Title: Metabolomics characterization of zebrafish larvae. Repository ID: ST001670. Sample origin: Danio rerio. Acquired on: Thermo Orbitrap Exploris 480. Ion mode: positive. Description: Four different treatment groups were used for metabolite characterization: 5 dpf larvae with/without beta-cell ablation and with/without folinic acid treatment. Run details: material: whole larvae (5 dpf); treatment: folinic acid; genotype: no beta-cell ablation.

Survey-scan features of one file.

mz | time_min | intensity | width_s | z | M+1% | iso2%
124.087 | 8.16 | 1.7e6 | 4 | - | - | -
104.107 | 8.21 | 4.3e7 | 6 | 1 | 0 | -
247.111 | 8.21 | 3.0e6 | 8 | - | - | -
223.075 | 8.24 | 3.3e6 | 9 | 1 | 8 | 5
200.120 | 8.25 | 5.9e6 | 6 | 1 | 0 | 1
98.071 | 8.29 | 4.4e6 | 4 | 1 | 4 | -
124.087 | 8.29 | 2.0e6 | 2 | 1 | 6 | -
85.076 | 8.36 | 7.2e5 | 4 | - | - | -
102.091 | 8.39 | 8.2e5 | 3 | - | - | -
120.102 | 8.41 | 7.4e6 | 4 | - | - | -
120.102 | 8.47 | 1.1e7 | 7 | 1 | 5 | -
102.091 | 8.48 | 1.9e6 | 10 | 1 | 5 | -
244.214 | 8.56 | 6.7e6 | 9 | 1 | 0 | 1
243.211 | 8.56 | 1.5e6 | 9 | - | - | -
98.071 | 8.57 | 1.3e6 | 5 | - | - | -
102.091 | 8.60 | 9.9e5 | 7 | - | - | -
104.107 | 8.63 | 1.5e6 | 11 | - | - | -
122.081 | 8.63 | 1.1e6 | 5 | 1 | 4 | -
138.129 | 8.73 | 1.2e6 | 10 | - | - | -
139.132 | 8.74 | 1.1e7 | 10 | - | - | -
98.071 | 8.74 | 2.4e6 | 27 | - | - | -
85.076 | 8.74 | 8.3e5 | 13 | 1 | 4 | -
121.109 | 8.74 | 7.2e5 | 10 | - | - | -
104.107 | 8.81 | 7.3e5 | 5 | - | - | -
85.076 | 8.95 | 8.2e5 | 9 | - | - | -
124.087 | 9.05 | 1.7e6 | 3 | - | - | -
174.896 | 9.05 | 7.2e5 | 8 | - | - | -
94.930 | 9.06 | 2.5e6 | 4 | - | - | -
136.940 | 9.07 | 3.7e7 | 3 | - | - | -
138.938 | 9.07 | 5.2e6 | 3 | - | - | -
98.071 | 9.09 | 5.5e6 | 3 | 1 | 4 | -
124.087 | 9.09 | 2.6e6 | 3 | 1 | 6 | -
176.875 | 9.11 | 1.1e7 | 20 | - | - | -
316.920 | 9.11 | 3.3e6 | 12 | - | - | -
304.863 | 9.11 | 2.8e6 | 10 | - | - | -
290.884 | 9.11 | 2.6e6 | 15 | 1 | 5 | -
178.873 | 9.11 | 2.3e6 | 20 | - | - | -
372.829 | 9.11 | 1.8e6 | 14 | 1 | 9 | -
212.852 | 9.11 | 1.4e6 | 7 | - | - | -
712.786 | 9.11 | 1.3e6 | 9 | - | - | -
512.874 | 9.11 | 1.1e6 | 4 | - | - | -
470.807 | 9.11 | 9.3e5 | 12 | - | - | -
610.852 | 9.11 | 8.7e5 | 3 | - | - | -
306.861 | 9.11 | 7.0e5 | 12 | - | - | -
94.930 | 9.13 | 2.1e6 | 5 | - | - | -
124.923 | 9.13 | 1.2e6 | 9 | - | - | -
402.840 | 9.13 | 7.2e5 | 11 | - | - | -
119.925 | 9.14 | 2.4e6 | 7 | - | - | -
234.917 | 9.18 | 1.1e8 | 12 | 1 | 4 | 22
332.894 | 9.18 | 9.6e7 | 9 | 1 | 7 | 29
430.871 | 9.18 | 2.5e7 | 9 | 1 | 8 | 36
318.879 | 9.18 | 2.3e7 | 10 | 1 | 5 | 29
528.848 | 9.18 | 2.0e7 | 8 | 1 | 11 | 44
626.825 | 9.18 | 1.6e7 | 7 | 1 | 13 | 50
514.833 | 9.18 | 6.5e6 | 10 | - | - | -
416.856 | 9.18 | 6.0e6 | 9 | 1 | 8 | 41
612.810 | 9.18 | 5.7e6 | 9 | 1 | 14 | 53
724.803 | 9.18 | 4.3e6 | 8 | 1 | 16 | 64
222.900 | 9.18 | 3.3e6 | 12 | 1 | 4 | -
336.890 | 9.18 | 2.8e6 | 9 | 1 | 8 | -
516.831 | 9.18 | 2.7e6 | 9 | 1 | 11 | 21
822.780 | 9.18 | 2.3e6 | 7 | 1 | 19 | 60
710.787 | 9.18 | 2.0e6 | 8 | 1 | 18 | -
630.824 | 9.18 | 1.7e6 | 7 | 1 | 15 | 13
532.845 | 9.18 | 1.6e6 | 7 | 1 | 13 | 10
434.867 | 9.18 | 1.3e6 | 9 | 1 | 9 | 9
808.764 | 9.18 | 1.2e6 | 9 | 1 | 29 | 80
598.794 | 9.18 | 1.2e6 | 10 | - | - | -
500.817 | 9.18 | 1.0e6 | 9 | - | - | -
220.902 | 9.19 | 1.4e7 | 12 | - | - | -
238.913 | 9.19 | 1.9e6 | 10 | - | - | -
414.897 | 9.19 | 1.5e6 | 12 | - | - | -
666.760 | 9.19 | 9.1e5 | 12 | 1 | 18 | 57
180.966 | 9.19 | 8.7e5 | 22 | - | - | -
136.940 | 9.21 | 7.5e7 | 8 | 1 | 2 | 14
122.925 | 9.21 | 9.2e6 | 10 | - | - | -
123.920 | 9.21 | 9.0e5 | 11 | - | - | -
98.071 | 9.23 | 4.5e6 | 4 | - | - | -
124.087 | 9.23 | 2.1e6 | 4 | 1 | 5 | -
138.938 | 9.26 | 6.9e6 | 6 | - | - | -
122.925 | 9.27 | 5.5e6 | 4 | - | - | -
94.930 | 9.27 | 2.9e6 | 10 | - | - | -
120.966 | 9.36 | 7.2e5 | 3 | - | - | -
302.905 | 9.38 | 8.8e5 | 6 | 1 | 6 | 21
218.943 | 9.40 | 6.6e6 | 5 | 1 | 4 | 15
160.901 | 9.40 | 2.0e6 | 5 | - | - | -
144.927 | 9.40 | 9.5e5 | 3 | - | - | -
398.923 | 9.40 | 9.1e5 | 4 | 1 | 8 | 19
204.928 | 9.40 | 8.4e5 | 5 | 1 | 4 | 16
300.946 | 9.41 | 4.0e6 | 5 | 1 | 7 | 14
120.966 | 9.41 | 2.0e6 | 12 | - | - | -
286.931 | 9.41 | 1.1e6 | 5 | 1 | 6 | 14
382.950 | 9.42 | 1.7e6 | 7 | 1 | 8 | 15
464.953 | 9.42 | 9.2e5 | 7 | 1 | 12 | 14
90.977 | 9.43 | 1.2e6 | 3 | - | - | -
128.953 | 9.44 | 9.8e5 | 3 | - | - | -
242.962 | 9.44 | 9.0e5 | 13 | - | - | -
98.071 | 9.46 | 3.5e6 | 6 | - | - | -
124.087 | 9.46 | 1.8e6 | 3 | - | - | -
284.972 | 9.48 | 1.1e7 | 10 | 1 | 7 | 7
202.969 | 9.48 | 7.8e6 | 11 | 1 | 5 | 8
366.975 | 9.48 | 4.0e6 | 9 | 1 | 9 | 7
270.957 | 9.48 | 2.9e6 | 10 | 1 | 6 | 7
448.979 | 9.48 | 2.6e6 | 9 | 1 | 10 | 7
352.960 | 9.48 | 1.1e6 | 10 | 1 | 9 | 8
308.934 | 9.48 | 8.9e5 | 12 | 1 | 6 | 7
434.963 | 9.48 | 8.5e5 | 9 | 1 | 14 | -
188.954 | 9.48 | 7.4e5 | 12 | - | - | -
186.995 | 9.49 | 2.8e7 | 8 | 1 | 4 | 1
268.998 | 9.49 | 2.7e7 | 7 | 1 | 7 | 1
351.002 | 9.49 | 7.8e6 | 7 | 1 | 9 | 2
254.983 | 9.49 | 6.6e6 | 7 | 1 | 6 | 1
433.005 | 9.49 | 5.2e6 | 7 | 1 | 12 | 2
515.008 | 9.49 | 3.2e6 | 6 | 1 | 12 | 3
172.980 | 9.49 | 2.9e6 | 9 | 1 | 4 | -
226.988 | 9.49 | 2.1e6 | 8 | 1 | 5 | 7
292.960 | 9.49 | 2.0e6 | 7 | 1 | 5 | 2
336.986 | 9.49 | 2.0e6 | 7 | 1 | 6 | 2
90.977 | 9.49 | 1.9e6 | 7 | - | - | -
418.989 | 9.49 | 1.6e6 | 7 | 1 | 10 | 3
530.982 | 9.49 | 1.4e6 | 7 | 1 | 11 | 8
597.011 | 9.49 | 1.3e6 | 5 | 1 | 14 | 6
500.992 | 9.49 | 1.3e6 | 7 | 1 | 10 | 4
374.963 | 9.49 | 1.2e6 | 7 | - | - | -
104.992 | 9.51 | 2.5e7 | 8 | - | - | -
128.953 | 9.51 | 1.6e6 | 3 | - | - | -
128.954 | 9.55 | 1.3e6 | 5 | - | - | -
215.079 | 9.59 | 7.9e5 | 10 | 1 | 9 | 7
156.077 | 9.84 | 9.3e5 | 33 | - | - | -
124.087 | 10.29 | 1.1e6 | 18 | - | - | -
85.076 | 10.29 | 7.7e5 | 54 | - | - | -
357.250 | 10.35 | 1.1e6 | 12 | 1 | 17 | -
147.113 | 10.59 | 3.4e6 | 3 | - | - | -
369.250 | 10.60 | 7.0e5 | 6 | 1 | 18 | -
203.150 | 10.61 | 2.6e6 | 9 | 1 | 8 | 1
156.077 | 10.61 | 1.3e6 | 20 | 1 | 7 | -
147.113 | 10.62 | 6.7e6 | 8 | 1 | 7 | 1
155.127 | 10.62 | 4.8e6 | 10 | - | - | -
177.123 | 10.62 | 2.8e6 | 14 | 1 | 7 | -
189.160 | 10.62 | 1.8e6 | 9 | 1 | 9 | -
118.086 | 10.62 | 1.2e6 | 11 | - | - | -
130.086 | 10.62 | 1.1e6 | 9 | 1 | 7 | -
133.097 | 10.63 | 9.2e5 | 10 | 1 | 5 | -
95.115 | 10.70 | 1.4e6 | 56 | - | - | -
77.091 | 10.70 | 1.3e6 | 12 | - | - | -
175.119 | 10.76 | 1.4e7 | 12 | 1 | 7 | -
185.127 | 10.76 | 1.7e6 | 11 | - | - | -
189.135 | 10.76 | 9.0e5 | 11 | 1 | 8 | -
199.194 | 10.77 | 1.3e6 | 40 | - | - | -
200.197 | 10.82 | 7.4e6 | 40 | - | - | -
188.176 | 10.82 | 4.4e6 | 39 | 1 | 10 | -
118.086 | 10.83 | 1.1e6 | 6 | - | - | -
77.091 | 11.02 | 1.2e6 | 12 | - | - | -
206.152 | 11.06 | 1.8e6 | 13 | 2 | 24 | -
118.086 | 11.06 | 1.2e6 | 6 | - | - | -
81.045 | 11.30 | 7.0e5 | 33 | - | - | -
77.091 | 12.19 | 6.9e5 | 24 | - | - | -
118.086 | 12.20 | 1.4e6 | 115 | 1 | 5 | -
181.029 | 12.51 | 6.9e5 | 65 | - | - | -
165.051 | 12.89 | 2.3e6 | 32 | 1 | 2 | -
